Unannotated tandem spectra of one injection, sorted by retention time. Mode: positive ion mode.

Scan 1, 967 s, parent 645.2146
major (>20%): [170.0962 171.1040 174.0911 234.0579 236.0738 308.1060 338.1164]
moderate (5-20%): [160.0755 203.0942 237.0777]
minor (<5%): [131.0491 132.0811 172.1075 185.1074 186.0911 202.0862 264.0686 309.1084]

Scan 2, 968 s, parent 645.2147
major (>20%): [170.0964 171.1041 174.0912 234.0576 236.0738 308.1063 338.1166]
moderate (5-20%): [203.0938 237.0773]
minor (<5%): [132.0803 160.0752 172.1077 185.1068 186.0908 202.0855 264.0678 309.1082 339.1192]

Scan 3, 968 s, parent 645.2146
major (>20%): [170.0964 171.1041 174.0913 236.0738 308.1062 338.1165]
moderate (5-20%): [203.0940 234.0582 237.0768]
minor (<5%): [160.0751 172.1077 175.0967 185.1076 186.0918 202.0861 235.0650 264.0671 309.1079]

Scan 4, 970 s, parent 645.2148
major (>20%): [170.0964 171.1041 174.0914 236.0739 308.1061 338.1166]
moderate (5-20%): [203.0941 234.0584 237.0767]
minor (<5%): [132.0809 160.0754 172.1073 185.1071 202.0856 235.0632 264.0680 309.1081 337.1051]

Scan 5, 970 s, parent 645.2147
major (>20%): [170.0963 171.1041 174.0911 236.0739 308.1059 338.1167]
moderate (5-20%): [203.0942 234.0581 237.0776]
minor (<5%): [132.0807 146.0962 160.0759 172.1075 185.1073 202.0864 264.0690 308.1415 309.1100]

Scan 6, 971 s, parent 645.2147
major (>20%): [170.0963 171.1041 174.0914 236.0739 308.1062 338.1165]
moderate (5-20%): [203.0942 234.0583 237.0769]
minor (<5%): [146.0960 160.0756 172.1074 175.0986 185.1068 186.0911 202.0860 264.0679 339.1214]

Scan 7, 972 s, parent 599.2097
major (>20%): [170.0963 171.1041 236.0739 292.1112 308.1063]
moderate (5-20%): [174.0914 203.0938 234.0583 237.0774]
minor (<5%): [146.0966 160.0756 172.1076 185.1074 202.0866 221.0506 264.0690 277.0887 293.1135]

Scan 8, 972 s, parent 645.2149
major (>20%): [170.0963 171.1042 174.0913 234.0582 236.0738 308.1063 338.1165]
moderate (5-20%): [203.0939 237.0772]
minor (<5%): [146.0964 160.0753 185.1079 186.0907 202.0859 235.0637 264.0684 309.1084 339.1194]

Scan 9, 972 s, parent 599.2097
major (>20%): [170.0964 171.1042 174.0913 236.0739 292.1113 308.1062]
moderate (5-20%): [203.0939 234.0582 237.0774]
minor (<5%): [146.0961 160.0753 172.1075 202.0861 221.0502 264.0692 277.0876 293.1136 309.1084]

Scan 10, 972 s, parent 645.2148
major (>20%): [170.0964 171.1041 174.0916 234.0584 236.0738 308.1060 338.1168]
moderate (5-20%): [203.0942 237.0763]
minor (<5%): [146.0962 160.0752 172.1074 185.1067 186.0912 202.0849 264.0668 308.0717 309.1092]

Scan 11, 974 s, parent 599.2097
major (>20%): [170.0964 171.1042 236.0739 292.1112 308.1063]
moderate (5-20%): [174.0913 203.0940 234.0582 237.0776]
minor (<5%): [146.0960 160.0752 186.0913 202.0863 221.0502 264.0681 277.0870 293.1138 309.1088]

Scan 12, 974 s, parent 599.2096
major (>20%): [170.0963 171.1043 236.0738 292.1114 308.1059]
moderate (5-20%): [174.0912 203.0940 234.0583 237.0771]
minor (<5%): [132.0808 185.1072 186.0912 202.0851 264.0679 277.0876 291.1016 293.1142 308.0718]

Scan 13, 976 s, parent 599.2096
major (>20%): [170.0964 171.1041 236.0739 292.1111 308.1061]
moderate (5-20%): [174.0912 203.0941 234.0584 237.0773 293.1133]
minor (<5%): [146.0963 160.0757 172.1077 202.0867 221.0502 277.0883 291.1034 309.1094]

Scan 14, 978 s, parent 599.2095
major (>20%): [170.0963 171.1041 174.0912 236.0738 292.1113 308.1062]
moderate (5-20%): [203.0938 234.0580 237.0772]
minor (<5%): [160.0754 172.1075 185.1068 186.0907 202.0859 264.0689 277.0871 291.1033 293.1131]

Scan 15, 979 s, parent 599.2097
major (>20%): [170.0963 171.1042 174.0912 236.0739 292.1113 308.1063]
moderate (5-20%): [203.0939 234.0582 237.0762]
minor (<5%): [160.0755 172.1076 185.1069 202.0860 264.0676 277.0883 291.1037 293.1143 309.1075]

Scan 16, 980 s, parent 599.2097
major (>20%): [170.0964 171.1041 236.0739 292.1111 308.1061]
moderate (5-20%): [174.0913 203.0937 234.0583 237.0768]
minor (<5%): [160.0756 175.0980 202.0859 221.0504 262.0887 264.0682 277.0875 291.1034 293.1135]

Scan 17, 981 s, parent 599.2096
major (>20%): [170.0963 171.1041 236.0738 292.1111 308.1058]
moderate (5-20%): [174.0912 203.0941 234.0582 237.0764]
minor (<5%): [146.0967 160.0751 185.1067 186.0910 202.0859 264.0677 277.0875 291.1029 293.1140]

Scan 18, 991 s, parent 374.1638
major (>20%): [140.1056 185.1073 374.1644]
moderate (5-20%): [125.0823 126.1028 186.1107 249.0690]
minor (<5%): [84.0560 141.1093 170.0830 250.0722]

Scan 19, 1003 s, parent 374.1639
major (>20%): [140.1056 185.1073 374.1643]
moderate (5-20%): [125.0823 126.1027 186.1107 249.0693]
minor (<5%): [84.0562 98.0715 139.0977 141.1092 205.0190 250.0732]

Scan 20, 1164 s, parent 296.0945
major (>20%): [253.0400 268.0637 296.0950]
moderate (5-20%): [269.0667]
minor (<5%): [171.1039 172.1076 254.0441 281.0707]

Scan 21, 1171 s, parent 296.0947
major (>20%): [253.0401 268.0636 296.0949]
moderate (5-20%): [269.0668]
minor (<5%): [171.1042 172.1077 203.0943 254.0439 281.0712]

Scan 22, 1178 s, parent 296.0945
major (>20%): [253.0400 268.0636 296.0951]
moderate (5-20%): [269.0665]
minor (<5%): [171.1040 172.1075 203.0934 204.0970 237.0770 254.0425 281.0715]

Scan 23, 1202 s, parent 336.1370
major (>20%): [170.0963 171.1041 236.0738]
moderate (5-20%): [174.0912 203.0941 237.0770]
minor (<5%): [160.0757 172.1077 186.0909 202.0863 218.0640 221.0504 234.0579 235.0638 336.1354]

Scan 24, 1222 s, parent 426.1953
major (>20%): [120.0810 135.0918 161.1073 235.0661 236.0738]
moderate (5-20%): [121.0892 122.0968 170.0965 171.1044 174.0135 184.0994 192.1371 218.0631 242.1523 247.0535 289.1701]
minor (<5%): [146.0834 185.1072]

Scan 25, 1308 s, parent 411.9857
major (>20%): [171.1042 174.0913 203.0940]
moderate (5-20%): [132.0808 160.0756 172.1078 175.0985 204.0977 411.9862]
minor (<5%): [156.0808 158.0961 161.0791 170.0965 187.0988 188.0703 236.0741 333.0014 396.9634]

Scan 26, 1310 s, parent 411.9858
major (>20%): [171.1041 174.0912 203.0939]
moderate (5-20%): [132.0810 160.0756 172.1077 175.0984 204.0972 411.9863]
minor (<5%): [156.0807 158.0962 161.0790 170.0962 187.0995 188.0705 236.0736 396.9643]

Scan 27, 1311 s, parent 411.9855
major (>20%): [171.1041 174.0912 203.0939]
moderate (5-20%): [132.0808 160.0756 172.1077 175.0984 411.9861]
minor (<5%): [156.0806 170.0967 187.0988 188.0707 204.0971 236.0737 396.9616]

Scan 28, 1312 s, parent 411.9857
major (>20%): [171.1042 174.0913 203.0940]
moderate (5-20%): [160.0757 172.1077 175.0988 204.0975 411.9862]
minor (<5%): [132.0808 156.0812 158.0962 161.0791 170.0965 187.0993 188.0701 236.0741 396.9621]

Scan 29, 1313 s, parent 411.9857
major (>20%): [171.1042 174.0912 203.0940]
moderate (5-20%): [160.0757 172.1078 175.0983 204.0975 236.0737 411.9866]
minor (<5%): [132.0809 156.0807 170.0971 187.0989 188.0703 333.0027 396.9633]

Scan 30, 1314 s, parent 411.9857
major (>20%): [171.1042 203.0940]
moderate (5-20%): [160.0757 172.1077 174.0913 175.0981 204.0975 411.9860]
minor (<5%): [132.0808 156.0805 161.0788 170.0967 188.0703 236.0737 396.9642]

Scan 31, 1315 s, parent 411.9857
major (>20%): [171.1042 203.0940]
moderate (5-20%): [132.0807 160.0756 172.1077 174.0913 175.0985 204.0975 411.9864]
minor (<5%): [156.0809 158.0960 170.0964 187.0992 188.0708 236.0736 396.9628]

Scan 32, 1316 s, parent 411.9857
major (>20%): [171.1041 174.0912 203.0940]
moderate (5-20%): [132.0809 160.0755 172.1076 175.0983 204.0973 411.9862]
minor (<5%): [156.0805 158.0962 170.0967 187.0990 188.0703 236.0743 396.9625]

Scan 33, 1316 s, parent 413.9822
major (>20%): [171.1042 172.1076 203.0940]
moderate (5-20%): [132.0810 160.0755 174.0912 175.0966 204.0975 413.9836]
minor (<5%): [156.0804 157.0845 158.0959 161.0790 170.0963 173.1110 188.0701 236.0737 398.9622]

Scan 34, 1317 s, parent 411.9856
major (>20%): [171.1042 203.0940]
moderate (5-20%): [160.0756 172.1077 174.0912 204.0976 411.9865]
minor (<5%): [132.0809 156.0807 158.0963 161.0788 170.0963 175.0984 187.0990 188.0707 236.0740 396.9634]

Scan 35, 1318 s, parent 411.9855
major (>20%): [171.1042 203.0940]
moderate (5-20%): [132.0808 160.0756 172.1076 174.0912 175.0980 204.0971 411.9862]
minor (<5%): [156.0807 170.0964 187.0991 188.0704 236.0735 396.9619]

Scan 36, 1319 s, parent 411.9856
major (>20%): [171.1042 174.0913 203.0941]
moderate (5-20%): [132.0808 156.0811 160.0756 172.1077 175.0988 204.0973 411.9864]
minor (<5%): [158.0959 170.0964 188.0704 236.0740 396.9636]

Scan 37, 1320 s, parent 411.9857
major (>20%): [171.1042 174.0912 203.0940]
moderate (5-20%): [156.0804 160.0756 172.1076 175.0988 204.0975 411.9865]
minor (<5%): [132.0808 158.0966 170.0962 187.0995 188.0707 236.0734 396.9648]

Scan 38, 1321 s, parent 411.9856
major (>20%): [171.1042 203.0940]
moderate (5-20%): [132.0806 160.0756 172.1076 174.0913 175.0984 204.0976 411.9865]
minor (<5%): [156.0805 161.0791 170.0967 187.0990 188.0707 236.0738 396.9640]

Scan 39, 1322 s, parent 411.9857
major (>20%): [171.1042 203.0940]
moderate (5-20%): [132.0808 160.0755 172.1076 174.0913 175.0983 204.0974 411.9866]
minor (<5%): [156.0809 158.0963 161.0791 170.0966 187.0987 188.0704 236.0742 396.9645]

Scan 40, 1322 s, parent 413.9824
major (>20%): [171.1042 172.1077 203.0940]
moderate (5-20%): [132.0808 160.0758 174.0913 175.0968 204.0975 413.9833]
minor (<5%): [156.0807 158.0963 161.0791 170.0964 173.1111 187.0990 188.0708 236.0738 398.9595]

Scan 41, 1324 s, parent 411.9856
major (>20%): [171.1042 203.0941]
moderate (5-20%): [132.0809 160.0755 172.1076 174.0913 175.0979 204.0976 411.9865]
minor (<5%): [156.0806 170.0969 187.0990 188.0699 236.0735 396.9617]

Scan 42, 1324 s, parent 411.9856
major (>20%): [171.1041 203.0940]
moderate (5-20%): [132.0806 156.0808 160.0757 172.1076 174.0912 175.0990 204.0974 411.9868]
minor (<5%): [161.0787 170.0963 187.0989 188.0704 236.0741 396.9628]

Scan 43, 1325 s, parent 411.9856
major (>20%): [171.1042 174.0913 203.0940]
moderate (5-20%): [132.0806 160.0757 172.1075 175.0985 204.0974 411.9862]
minor (<5%): [156.0809 161.0791 170.0960 187.0988 188.0703 236.0732 396.9630]

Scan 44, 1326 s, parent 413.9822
major (>20%): [171.1042 172.1077 174.0912 203.0940]
moderate (5-20%): [132.0807 160.0757 175.0963 204.0973 413.9836]
minor (<5%): [156.0811 157.0849 161.0789 170.0961 173.1109 188.0701 236.0739 398.9590]

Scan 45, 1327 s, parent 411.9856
major (>20%): [171.1042 203.0941]
moderate (5-20%): [132.0807 160.0756 172.1077 174.0913 175.0985 204.0975 411.9861]
minor (<5%): [156.0803 158.0964 161.0790 170.0967 188.0703 236.0734 396.9642]

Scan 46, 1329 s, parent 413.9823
major (>20%): [171.1042 172.1076 174.0913 203.0940]
moderate (5-20%): [132.0808 160.0757 175.0970 204.0973 236.0738 413.9834]
minor (<5%): [156.0807 161.0790 170.0960 173.1111 187.0986 188.0703 398.9600]

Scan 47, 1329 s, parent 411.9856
major (>20%): [171.1042 203.0941]
moderate (5-20%): [132.0808 160.0758 172.1077 174.0913 175.0991 204.0977 411.9859]
minor (<5%): [156.0806 158.0962 170.0966 187.0988 188.0707 236.0735 396.9630]

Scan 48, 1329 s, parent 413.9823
major (>20%): [171.1042 172.1075 174.0913 203.0939]
moderate (5-20%): [160.0755 175.0969 204.0974 413.9836]
minor (<5%): [132.0810 133.0841 156.0802 161.0789 170.0962 173.1111 176.1022 188.0707 236.0739 398.9598]

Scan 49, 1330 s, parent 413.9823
major (>20%): [171.1042 172.1076 174.0913 203.0941]
moderate (5-20%): [160.0757 175.0974 204.0974 413.9836]
minor (<5%): [132.0807 156.0809 158.0962 161.0789 170.0968 173.1106 187.0987 188.0708 236.0738 398.9609]

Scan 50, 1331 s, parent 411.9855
major (>20%): [171.1042 203.0940]
moderate (5-20%): [132.0807 160.0757 172.1076 174.0913 175.0980 204.0976 411.9864]
minor (<5%): [156.0808 158.0965 161.0785 170.0966 187.0988 188.0703 236.0739 396.9623]

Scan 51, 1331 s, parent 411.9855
major (>20%): [171.1042 174.0912 203.0940]
moderate (5-20%): [160.0756 172.1076 175.0981 204.0974 411.9868]
minor (<5%): [132.0808 156.0807 158.0964 170.0962 187.0994 188.0702 236.0739 396.9618]

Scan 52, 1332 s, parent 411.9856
major (>20%): [171.1042 203.0940]
moderate (5-20%): [132.0809 160.0756 172.1077 174.0913 175.0981 204.0975 411.9861]
minor (<5%): [156.0806 158.0962 161.0790 170.0963 187.0991 188.0708 236.0746 396.9650]

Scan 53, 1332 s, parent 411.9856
major (>20%): [171.1042 174.0914 203.0940]
moderate (5-20%): [132.0809 160.0757 172.1078 175.0985 204.0975 236.0746 411.9863]
minor (<5%): [156.0806 158.0960 161.0788 170.0962 187.0995 188.0712 396.9610]

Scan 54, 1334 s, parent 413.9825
major (>20%): [171.1042 172.1076 174.0912 203.0941]
moderate (5-20%): [132.0808 160.0755 175.0973 204.0974 413.9832]
minor (<5%): [156.0807 158.0964 161.0790 170.0967 173.1109 187.0991 188.0712 236.0742 398.9622]

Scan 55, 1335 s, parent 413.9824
major (>20%): [171.1042 172.1075 174.0913 203.0940]
moderate (5-20%): [132.0809 160.0757 175.0962 204.0973 413.9835]
minor (<5%): [156.0809 161.0786 170.0964 173.1106 176.1014 187.0991 188.0703 236.0742 398.9606]

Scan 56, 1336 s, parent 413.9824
major (>20%): [171.1041 172.1075 203.0939]
moderate (5-20%): [132.0809 160.0756 174.0912 175.0975 204.0970 413.9829]
minor (<5%): [156.0808 158.0967 161.0787 170.0967 173.1105 188.0706 236.0740 398.9600]

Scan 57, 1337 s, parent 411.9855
major (>20%): [171.1042 203.0940]
moderate (5-20%): [132.0808 160.0756 172.1075 174.0912 175.0989 204.0973 411.9861]
minor (<5%): [144.0572 156.0808 158.0961 170.0968 187.0990 188.0702 236.0741 396.9612]

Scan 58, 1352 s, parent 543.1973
major (>20%): [206.0634 234.0582 263.0972 338.1773]
moderate (5-20%): [218.0630 219.0708 235.0615 264.1022 339.1811]
minor (<5%): [170.0957 174.0139 204.0490 217.0552 220.0780 280.1002 323.1542 357.1409 371.1206]

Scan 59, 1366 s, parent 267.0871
major (>20%): [222.0734 251.0605 252.0638]
moderate (5-20%): [157.0886 171.1042 172.0758 172.1077 207.0498 221.0652 223.0772 267.0861]
minor (<5%): [167.9930 170.0968 203.0939 206.0432 208.0545 236.0739 253.0557]

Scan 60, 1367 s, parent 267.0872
major (>20%): [251.0606 252.0638]
moderate (5-20%): [157.0886 171.1042 172.0758 172.1075 207.0499 221.0649 222.0732 267.0863]
minor (<5%): [167.9934 170.0963 173.1110 174.0914 203.0938 208.0544 223.0777 253.0558]

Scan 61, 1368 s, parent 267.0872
major (>20%): [251.0607 252.0639]
moderate (5-20%): [157.0888 171.1042 207.0498 222.0733 267.0868]
minor (<5%): [156.0804 167.9938 170.0963 172.0756 172.1069 174.0916 203.0939 221.0651 223.0793 236.0732 253.0568]

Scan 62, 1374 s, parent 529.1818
major (>20%): [220.0790 264.1052 266.0837]
moderate (5-20%): [171.1040 205.0552 219.0713 249.0818 251.0613 265.1079]
minor (<5%): [70.0274 174.0137 221.0819 267.0872 414.4832 464.4905]

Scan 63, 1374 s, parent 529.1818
major (>20%): [220.0791 264.1052 266.0839]
moderate (5-20%): [171.1041 205.0549 219.0710 221.0813 249.0811 251.0605 265.1089 267.0873]
minor (<5%): [202.0680 203.0933 222.0746 250.0829]

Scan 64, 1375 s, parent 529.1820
major (>20%): [220.0788 264.1050 266.0836]
moderate (5-20%): [171.1039 205.0553 219.0709 249.0815 251.0603 265.1082]
minor (<5%): [92.0125 107.9808 203.0920 218.0629 221.0815 222.0742 267.0866 394.7070 487.3805]

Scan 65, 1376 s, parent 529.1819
major (>20%): [220.0791 264.1050 265.1085 266.0833]
moderate (5-20%): [171.1043 205.0552 219.0704 221.0815 249.0814 251.0608]
minor (<5%): [157.9299 266.1079 267.0885 325.1730]

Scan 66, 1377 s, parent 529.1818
major (>20%): [220.0790 264.1051 266.0842]
moderate (5-20%): [171.1038 205.0561 219.0702 221.0819 249.0810 251.0606 265.1080]
minor (<5%): [203.0917 216.9945 220.0585 236.0743 255.9899 266.1126 267.0867 321.6518]

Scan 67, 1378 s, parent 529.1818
major (>20%): [220.0789 264.1051 266.0838]
moderate (5-20%): [171.1046 205.0560 219.0711 221.0815 249.0814 251.0607 265.1082]
minor (<5%): [170.0967 174.0903 203.0932 218.0632 222.0761 236.0733 252.0628 267.0865]

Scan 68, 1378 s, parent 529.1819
major (>20%): [220.0789 264.1051 266.0839]
moderate (5-20%): [171.1039 219.0707 221.0823 249.0816 251.0605 265.1077]
minor (<5%): [55.9422 134.8812 205.0553 236.0732 267.0866 451.4131]

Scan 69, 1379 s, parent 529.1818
major (>20%): [220.0788 264.1050 266.0838]
moderate (5-20%): [171.1041 205.0544 219.0706 249.0815 251.0607 265.1083]
minor (<5%): [129.9130 174.0915 203.0946 218.0630 221.0813 222.0752 263.0963 266.1123 267.0882]

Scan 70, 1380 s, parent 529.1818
major (>20%): [220.0787 264.1050 266.0838]
moderate (5-20%): [171.1046 205.0554 219.0710 221.0816 249.0807 251.0597 265.1078]
minor (<5%): [92.8771 101.9165 218.0629 220.1004 236.0743 250.0855 267.0880 399.0724]

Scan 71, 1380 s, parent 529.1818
major (>20%): [220.0790 264.1051 266.0839]
moderate (5-20%): [171.1041 205.0554 219.0714 221.0821 249.0811 251.0606 265.1086]
minor (<5%): [203.0944 218.0624 222.0742 236.0734 267.0883 465.0644]

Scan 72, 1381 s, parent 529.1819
major (>20%): [220.0787 264.1050 266.0838]
moderate (5-20%): [171.1044 205.0557 219.0714 249.0813 251.0601 265.1093 267.0868]
minor (<5%): [218.0628 221.0824 266.1087 517.7128]

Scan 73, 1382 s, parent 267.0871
major (>20%): [251.0609 252.0640 267.0873]
moderate (5-20%): [157.0885 171.1041 172.0756]
minor (<5%): [158.0923 170.0962 172.1074 174.0919 222.0737 236.0733 253.0562]

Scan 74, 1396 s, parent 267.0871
major (>20%): [251.0609 252.0640 267.0872]
moderate (5-20%): [171.1042 236.0739]
minor (<5%): [157.0885 170.0963 172.0756 172.1074 207.0500 222.0734 237.0770 251.0085 253.0562]

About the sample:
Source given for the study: environmental samples
Study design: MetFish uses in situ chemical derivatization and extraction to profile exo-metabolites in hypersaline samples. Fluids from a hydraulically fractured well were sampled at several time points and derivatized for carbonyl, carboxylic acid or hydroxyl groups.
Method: carbonyl derivatization
Dataset: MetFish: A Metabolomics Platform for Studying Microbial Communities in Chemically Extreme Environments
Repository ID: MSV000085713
